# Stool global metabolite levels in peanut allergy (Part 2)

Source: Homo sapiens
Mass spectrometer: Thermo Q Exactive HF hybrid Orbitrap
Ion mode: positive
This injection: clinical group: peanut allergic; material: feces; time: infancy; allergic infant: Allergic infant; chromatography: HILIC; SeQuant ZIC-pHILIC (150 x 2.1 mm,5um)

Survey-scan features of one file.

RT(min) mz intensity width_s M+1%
14.82 171.113 2.6e5 63 -
14.82 374.121 2.3e5 11 -
14.82 128.071 1.7e5 9 -
14.84 144.983 4.3e5 11 -
14.84 144.102 3.6e5 24 -
14.84 122.097 2.0e5 10 -
14.84 112.087 1.6e5 34 -
14.84 74.061 1.6e5 15 -
14.86 83.061 7.0e5 79 -
14.86 439.154 3.4e5 11 -
14.86 169.134 1.6e5 11 -
14.86 263.089 1.4e5 5 -
14.91 116.071 2.4e5 31 -
14.91 324.091 2.2e5 10 -
14.91 214.144 1.6e5 14 -
14.97 145.165 7.6e5 9 9
14.97 128.071 1.9e5 20 -
14.97 144.719 1.4e5 25 -
14.99 145.151 1.7e5 16 -
14.99 214.091 1.4e5 22 -
15.01 144.983 3.5e5 15 -
15.01 169.134 2.3e5 11 -
15.01 426.142 2.0e5 13 -
15.01 196.117 1.8e5 14 -
15.01 166.087 1.6e5 22 -
15.01 270.062 1.6e5 10 -
15.03 146.131 8.6e5 25 9
15.03 180.045 2.1e5 35 -
15.03 142.939 2.0e5 20 -
15.05 213.099 2.5e5 31 -
15.09 242.160 4.7e5 16 -
15.16 145.166 5.2e5 13 7
15.16 76.064 1.7e5 15 -
15.18 145.103 5.9e5 11 -
15.18 242.162 5.2e5 21 11
15.18 246.182 2.8e5 26 -
15.18 152.129 1.7e5 26 -
15.20 145.165 4.9e5 13 8
15.22 76.088 1.9e5 9 -
15.22 145.101 1.9e5 5 -
15.26 205.155 4.6e5 13 -
15.26 370.097 4.2e5 19 12
15.26 145.166 3.3e5 20 -
15.28 156.077 3.3e5 50 -
15.28 123.595 3.0e5 24 -
15.31 77.080 9.6e5 28 4
15.31 76.064 1.6e5 6 -
15.37 89.072 8.0e5 19 -
15.37 375.225 5.6e5 14 15
15.37 76.065 1.7e5 5 -
15.39 188.618 4.2e5 11 -
15.39 260.196 2.8e5 19 13
15.39 146.981 2.4e5 59 -
15.39 166.087 1.5e5 24 -
15.41 375.223 6.2e5 14 13
15.41 97.992 5.2e5 52 -
15.41 131.091 2.9e5 5 -
15.41 76.088 1.7e5 22 -
15.41 180.087 1.5e5 14 -
15.43 228.134 6.5e5 22 12
15.43 260.198 2.7e5 20 15
15.43 74.061 1.9e5 38 -
15.45 228.135 9.1e5 23 8
15.45 144.983 4.4e5 27 -
15.45 171.150 1.5e5 18 -
15.47 131.091 5.6e5 4 -
15.47 104.088 2.1e5 6 -
15.47 137.597 2.0e5 22 -
15.47 234.076 2.0e5 28 -
15.49 112.088 1.6e5 13 -
15.51 242.149 3.0e5 22 -
15.54 104.126 4.0e5 5 -
15.54 227.160 2.6e5 9 -
15.56 131.145 9.2e5 5 -
15.56 195.114 1.5e5 9 -
15.58 206.151 5.0e5 7 -
15.60 104.126 5.3e5 5 -
15.60 373.173 1.5e5 8 -
15.62 242.151 4.2e5 22 -
15.62 116.071 2.6e5 33 -
15.62 171.150 1.6e5 15 -
15.62 180.045 1.5e5 10 -
15.65 180.087 1.5e5 14 -
15.67 104.127 1.0e6 5 -
15.69 131.474 2.6e5 21 -
15.69 130.764 2.4e5 23 -
15.69 86.097 1.8e5 29 -
15.71 104.127 6.0e5 5 -
15.71 373.171 2.1e5 24 -
15.71 261.227 1.6e5 8 -
15.73 130.762 4.5e5 25 35
15.73 131.476 4.0e5 14 -
15.73 104.118 2.3e5 17 -
15.73 130.790 2.1e5 19 -
15.73 103.856 1.9e5 17 -
15.73 131.447 1.7e5 18 -
15.75 131.064 3.7e5 14 -
15.75 300.338 1.9e5 10 -
15.75 104.360 1.9e5 12 -
15.77 153.100 2.3e5 18 -
15.77 132.148 2.1e5 22 -
15.77 171.113 1.9e5 9 -
15.77 175.108 1.4e5 12 -
15.82 131.172 3.9e5 8 -
15.82 131.094 2.6e5 9 -
15.82 104.146 2.1e5 17 -
15.84 104.127 9.7e5 5 8
15.84 261.227 2.0e5 10 -
15.86 105.105 4.6e5 19 -
15.86 114.070 3.1e5 14 -
15.86 131.134 3.0e5 15 -
15.88 261.230 1.6e5 21 -
15.90 226.156 9.2e5 54 -
15.90 104.072 3.8e5 13 -
15.90 249.143 3.4e5 29 14
15.90 114.113 2.5e5 13 -
15.90 131.149 1.4e5 22 -
15.92 249.146 3.5e5 24 13
15.92 191.140 1.8e5 8 -
15.94 131.146 1.0e6 5 -
15.94 131.476 2.0e5 12 -
15.97 104.088 4.3e5 9 -
15.97 104.089 3.5e5 7 -
15.97 126.103 1.9e5 10 -
15.99 104.072 4.5e5 7 -
15.99 213.099 1.5e5 22 -
16.01 156.077 1.9e5 26 -
16.01 300.343 1.7e5 8 -
16.03 146.082 1.5e5 19 -
16.03 268.167 1.4e5 22 13
16.05 331.146 1.9e5 43 22
16.09 131.091 6.8e5 6 -
16.09 176.147 2.0e5 7 -
16.09 183.114 1.5e5 21 -
16.11 86.097 2.1e5 20 -
16.11 260.198 1.6e5 18 -
16.14 331.149 1.7e5 35 -
16.16 130.603 6.1e5 15 -
16.16 131.146 3.0e5 9 -
16.16 234.077 2.4e5 70 -
16.16 112.087 2.0e5 20 -
16.18 131.092 4.6e5 8 -
16.18 90.092 3.8e5 69 -
16.18 213.099 2.0e5 19 -
16.22 162.076 2.9e5 13 -
16.22 166.108 1.7e5 11 -
16.22 182.129 1.6e5 13 -
16.26 131.091 2.8e5 8 -
16.26 146.082 1.6e5 17 -
16.33 149.108 3.0e5 30 7
16.39 161.129 8.5e5 19 -
16.39 182.129 2.4e5 29 -
16.41 265.140 2.1e5 21 14
16.48 162.077 4.2e5 46 -
16.48 122.072 3.1e5 21 -
16.48 88.076 1.8e5 27 -
16.48 103.124 1.7e5 59 -
16.51 213.099 2.4e5 26 11
16.51 81.054 1.5e5 174 -
16.53 97.992 6.9e5 106 -
16.53 238.155 2.9e5 17 9
16.55 234.078 5.7e5 26 4
16.55 86.097 3.2e5 65 -
16.57 156.077 2.5e5 63 -
16.64 180.087 6.6e5 43 -
16.64 146.082 1.9e5 27 -
16.64 238.156 1.8e5 8 -
16.66 163.133 1.4e5 23 -
16.68 205.155 6.6e5 17 4
16.68 135.092 3.3e5 26 -
16.74 234.078 2.5e5 17 -
16.79 218.151 1.8e5 13 11
16.81 218.150 2.1e5 20 9
16.83 226.155 2.0e5 22 -
16.86 147.113 7.0e5 18 3
16.86 152.092 5.5e5 33 -
16.86 137.984 3.8e5 64 -
16.86 236.185 2.9e5 38 -
16.86 213.099 1.5e5 13 -
16.94 236.184 2.7e5 16 -
16.94 112.088 2.6e5 74 -
16.97 88.076 3.5e5 41 -
16.97 202.922 1.6e5 29 -
17.03 90.056 9.7e5 60 -
17.03 226.156 9.3e5 7 -
17.03 146.118 5.1e5 5 -
17.03 148.061 3.7e5 5 -
17.03 120.066 1.6e5 13 -
17.05 257.162 2.3e5 26 -
17.10 171.113 2.7e5 67 -
17.10 168.947 2.1e5 53 -
17.10 257.160 1.9e5 26 12
17.12 151.626 5.4e5 19 -
17.12 161.129 1.8e5 22 -
17.14 266.162 1.5e5 9 -
17.16 139.095 3.2e5 9 -
17.16 202.922 1.5e5 16 -
17.18 164.129 8.1e5 19 -
17.20 236.183 2.7e5 60 -
17.22 102.092 4.6e5 30 -
17.22 265.112 3.2e5 12 -
17.22 212.139 1.9e5 14 -
17.25 171.150 2.0e5 27 12
17.25 180.102 1.8e5 20 -
17.25 84.081 1.6e5 13 -
17.25 163.133 1.4e5 22 -
17.29 239.140 2.6e5 12 -
17.29 169.098 2.4e5 28 -
17.29 130.087 2.4e5 24 -
17.29 239.139 2.2e5 23 -
17.29 179.631 2.0e5 12 -
17.29 213.099 1.6e5 29 -
17.29 152.128 1.6e5 22 -
17.31 163.108 6.1e5 21 5
17.31 256.176 3.1e5 43 14
17.33 187.127 4.5e5 23 5
17.36 230.151 3.4e5 9 -
17.36 177.124 2.8e5 19 -
17.36 84.081 1.7e5 9 -
17.36 189.207 1.7e5 9 -
17.38 189.114 1.5e5 9 -
17.40 133.070 2.9e5 8 -
17.40 133.584 2.7e5 21 -
17.42 70.066 6.7e5 8 -
17.42 357.251 4.6e5 21 14
17.42 266.162 2.7e5 26 13
17.44 289.149 3.7e5 32 10
17.44 256.178 3.1e5 43 12
17.44 266.160 2.8e5 34 13
17.46 357.248 4.6e5 23 19
17.46 133.069 3.6e5 6 -
17.46 289.152 3.6e5 34 11
17.46 133.124 2.9e5 10 -
17.50 265.186 3.4e5 18 12
17.52 179.631 1.5e5 13 -
17.54 70.066 9.9e5 19 -
17.54 134.095 4.2e5 24 -
17.56 265.188 3.9e5 16 8
17.60 133.070 4.3e5 12 -
17.60 116.049 1.5e5 9 -
17.62 135.102 9.7e5 38 -
17.62 190.164 2.6e5 5 -
17.64 250.156 3.9e5 28 14
17.66 185.140 1.0e6 21 4
17.66 177.062 7.5e5 29 -
17.66 250.154 4.4e5 23 12
17.66 133.069 3.2e5 6 -
17.69 191.139 4.1e5 18 8
17.71 353.220 2.0e5 17 15
17.73 213.099 1.5e5 33 -
17.75 103.087 8.8e5 23 3
17.75 86.061 7.3e5 26 -
17.75 174.124 3.9e5 24 -
17.75 133.126 2.3e5 11 -
17.75 182.103 2.1e5 18 -
17.75 353.217 1.9e5 19 16
17.77 246.181 3.3e5 5 -
17.81 191.140 1.4e5 8 -
17.83 114.056 2.3e5 38 -
17.86 147.113 6.3e5 21 -
17.92 171.113 1.9e5 28 -
17.94 242.162 1.5e5 32 -
17.96 234.078 2.4e5 44 -
18.05 265.128 2.2e5 18 8
18.05 238.116 1.6e5 21 12
18.07 244.150 2.0e5 23 14
18.07 146.082 1.5e5 56 -
18.10 173.140 2.7e5 24 -
18.10 265.126 2.4e5 21 7
18.10 171.150 1.9e5 111 -
18.12 254.162 2.7e5 9 -
18.12 171.113 2.1e5 82 -
18.12 162.077 1.7e5 100 -
18.14 152.129 1.6e5 51 -
18.14 163.133 1.6e5 94 -
18.16 213.099 2.0e5 31 -
18.16 238.117 1.4e5 22 -
18.21 234.078 1.8e5 26 -
18.23 74.061 1.6e5 151 -
18.25 90.092 5.2e5 30 -
18.31 189.135 6.5e5 23 -
18.31 121.065 1.7e5 13 -
18.33 144.102 6.9e5 28 -
18.40 146.981 2.5e5 175 -
18.42 213.099 1.6e5 19 10
18.46 288.143 6.8e5 27 -
18.46 125.071 2.1e5 24 -
18.46 162.930 1.5e5 31 -
18.51 74.097 2.0e5 19 -
18.63 236.184 4.0e5 66 -
18.68 200.090 3.2e5 20 -
18.70 97.992 7.8e5 87 -
18.70 168.947 2.4e5 55 -
18.72 137.984 4.9e5 66 4
18.72 202.922 2.4e5 44 -
18.74 128.107 4.3e5 25 -
18.76 180.045 3.4e5 72 5
18.76 236.184 3.4e5 27 -
18.80 288.143 2.8e5 12 -
18.80 162.930 1.8e5 21 -
18.82 202.922 2.1e5 22 -
18.84 113.091 6.3e5 28 -
18.84 90.056 4.8e5 97 -
18.84 76.076 4.7e5 29 -
18.84 104.108 2.8e5 5 -
18.84 145.134 2.8e5 4 -
18.84 146.118 2.5e5 5 -
18.91 288.144 1.7e5 9 -
18.95 213.099 1.7e5 23 -
19.02 234.078 1.7e5 18 -
19.02 289.141 1.7e5 23 13
19.04 123.056 7.5e5 19 -
19.08 188.176 3.2e5 37 -
19.10 213.098 2.9e5 44 11
19.10 156.077 2.0e5 70 -
19.15 147.144 9.8e5 13 7
19.15 178.108 3.0e5 5 -
19.17 170.099 2.3e5 11 -
19.17 256.102 1.9e5 26 -
19.17 180.045 1.9e5 19 -
19.19 147.081 9.4e5 5 -
19.21 146.690 2.1e5 22 -
19.21 147.538 1.7e5 19 -
19.23 315.199 3.7e5 27 17
19.23 294.223 1.8e5 20 -
19.25 226.087 1.4e5 30 -
19.29 358.199 5.8e5 37 -
19.31 147.177 1.7e5 23 -
19.34 315.202 3.1e5 28 -
19.34 152.128 2.2e5 52 -
19.34 147.095 1.8e5 17 -
19.34 359.162 1.7e5 37 -
19.34 132.141 1.6e5 19 -
19.34 101.108 1.5e5 15 -
19.34 163.133 1.4e5 31 -
19.36 337.181 1.9e5 27 11
19.36 192.107 1.9e5 27 -
19.36 133.110 1.5e5 19 -
19.36 359.166 1.4e5 34 -
19.38 130.059 1.9e5 20 -
19.38 147.131 1.7e5 22 -
19.38 132.086 1.6e5 18 -
19.42 85.085 4.3e5 37 -
19.44 98.061 5.4e5 25 3
19.44 147.082 2.9e5 9 -
19.44 319.163 2.6e5 55 -
19.44 214.092 1.7e5 43 -
19.46 132.141 1.5e5 9 -
19.46 132.087 1.5e5 6 -
19.48 147.146 6.5e5 5 -
19.48 285.166 3.1e5 32 13
19.52 147.145 4.7e5 7 -
19.54 285.168 3.1e5 28 13
19.56 234.076 2.0e5 38 -
19.59 191.077 8.8e5 28 -
19.67 234.078 2.1e5 37 -
19.78 266.162 3.4e5 15 -
19.87 111.092 2.0e5 27 -
19.91 116.071 5.9e5 59 3
19.91 162.113 3.0e5 19 6
19.91 103.124 2.9e5 23 -
19.97 144.982 9.1e5 488 -
19.97 146.981 2.9e5 54 -
19.99 202.922 2.0e5 15 -
20.04 236.184 3.4e5 37 -
20.14 175.077 1.5e5 8 -
20.16 131.118 9.7e5 5 -
20.16 90.056 4.9e5 45 -
20.16 145.134 2.6e5 5 -
20.16 163.133 1.7e5 58 -
20.16 175.161 1.6e5 7 -
20.25 175.078 2.3e5 8 -
20.32 176.117 5.7e5 25 5
20.32 197.101 3.0e5 20 -
20.32 202.922 2.4e5 27 -
20.36 175.161 2.3e5 23 -
20.40 184.124 3.7e5 25 -
20.40 101.116 2.0e5 54 -
20.53 213.099 1.7e5 49 -
20.55 127.098 1.5e5 11 -
20.63 95.061 2.0e5 75 -
20.65 74.061 1.5e5 95 -
20.69 127.098 2.3e5 23 -
20.74 130.098 3.5e5 41 -
20.98 203.956 1.6e5 74 -
20.98 213.099 1.5e5 21 -
21.09 96.958 1.5e5 81 -
21.45 96.958 1.8e5 39 -
21.63 97.992 9.4e5 138 -
21.80 203.956 1.5e5 21 -
22.04 294.166 1.8e5 45 -
22.15 294.168 1.7e5 43 10
22.23 203.956 1.6e5 17 -
22.26 96.958 2.0e5 61 -
22.41 162.077 1.4e5 49 -
22.51 137.984 7.7e5 417 -
22.62 99.092 3.1e5 47 3
22.67 145.085 1.7e5 107 -
22.69 85.077 2.5e5 35 -
22.69 213.099 1.4e5 53 -
